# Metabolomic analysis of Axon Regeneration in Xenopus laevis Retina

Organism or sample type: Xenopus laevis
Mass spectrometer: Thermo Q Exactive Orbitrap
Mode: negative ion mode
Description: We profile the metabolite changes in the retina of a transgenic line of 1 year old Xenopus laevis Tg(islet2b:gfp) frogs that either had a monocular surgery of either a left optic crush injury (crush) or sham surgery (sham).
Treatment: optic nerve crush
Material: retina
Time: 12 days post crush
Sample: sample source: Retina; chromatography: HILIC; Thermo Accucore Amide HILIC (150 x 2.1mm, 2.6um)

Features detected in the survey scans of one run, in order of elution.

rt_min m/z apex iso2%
0.38 308.7696 4.2e3 -
0.38 335.7379 4.1e3 -
0.38 182.8993 3.8e3 -
0.38 87.7193 3.8e3 -
0.38 408.1790 3.5e3 -
0.38 350.0078 3.3e3 -
0.38 484.2641 3.3e3 -
0.38 91.8758 3.2e3 -
0.38 236.0806 3.1e3 -
0.39 264.9346 1.5e4 -
0.39 170.9434 9.8e3 -
0.39 104.9527 9.1e3 -
0.39 452.9230 8.8e3 -
0.39 156.9956 8.2e3 -
0.39 207.9182 7.2e3 -
0.39 326.9036 7.1e3 -
0.39 156.8726 6.1e3 -
0.39 118.9297 5.8e3 -
0.39 346.1868 5.5e3 -
0.39 191.9283 5.0e3 -
0.39 306.9194 4.9e3 -
0.39 348.0103 4.9e3 -
0.39 84.9499 4.8e3 -
0.41 233.8273 9.6e3 -
0.41 239.7932 6.9e3 -
0.41 187.8388 5.3e3 -
0.41 228.8294 4.3e3 -
0.41 235.8248 4.0e3 -
0.41 87.7225 3.6e3 -
0.43 189.8574 4.8e4 -
0.43 312.7313 4.4e4 -
0.43 314.7291 3.2e4 -
0.43 158.8700 2.8e4 -
0.43 310.7334 2.6e4 -
0.43 125.8980 2.6e4 -
0.43 98.9056 2.2e4 -
0.43 316.7267 1.4e4 -
0.43 231.8291 1.4e4 -
0.43 139.8960 1.2e4 -
0.43 141.8942 6.3e3 -
0.43 268.7961 5.0e3 -
0.43 214.8324 3.8e3 -
0.43 88.0027 3.2e3 -
0.43 428.1214 3.1e3 -
0.43 191.8889 3.0e3 -
0.45 178.9766 3.6e4 -
0.45 68.9944 3.3e4 -
0.45 594.3223 1.9e4 -
0.45 172.0833 1.5e4 -
0.45 181.8602 1.1e4 -
0.45 148.9056 5.9e3 -
0.45 241.7906 3.7e3 -
0.45 323.0134 3.6e3 -
0.46 190.9278 5.4e4 -
0.48 221.7966 6.1e3 -
0.53 187.8936 1.4e4 -
0.53 162.8654 6.8e3 -
0.55 173.0843 2.7e4 -
0.55 112.9823 7.7e3 -
0.57 172.0841 1.3e4 -
0.57 156.0558 1.0e4 -
0.57 279.0559 3.5e3 -
0.57 155.8702 3.3e3 -
0.57 486.0686 2.8e3 -
0.59 189.8575 5.3e4 -
0.59 178.9766 3.2e4 -
0.59 252.1088 4.8e3 -
0.60 186.1031 5.1e4 -
0.60 180.8990 4.6e4 -
0.60 177.8648 4.4e4 -
0.60 200.1188 4.4e4 -
0.60 68.9944 2.8e4 -
0.60 105.9592 2.8e4 -
0.60 158.8458 2.6e4 -
0.60 132.8692 2.3e4 -
0.60 135.9700 2.1e4 -
0.60 224.8034 1.6e4 -
0.60 187.8937 1.6e4 -
0.60 256.0496 1.1e4 -
0.60 172.0920 7.9e3 -
0.60 248.8870 7.7e3 -
0.60 128.8771 6.7e3 -
0.60 250.8003 4.3e3 -
0.60 288.0878 3.8e3 -
0.60 387.0262 3.6e3 -
0.60 118.9297 3.1e3 -
0.60 384.1608 2.9e3 -
0.60 306.7726 2.8e3 -
0.62 193.8150 2.4e4 -
0.62 146.9377 2.3e4 -
0.62 172.0834 1.7e4 -
0.62 136.9088 1.4e4 -
0.62 182.8961 1.2e4 -
0.62 264.1356 3.8e3 -
0.62 240.8552 3.8e3 -
0.62 325.8334 3.6e3 -
0.62 789.4500 3.6e3 -
0.62 182.8994 3.4e3 -
0.62 134.9058 3.2e3 -
0.62 789.4834 3.0e3 -
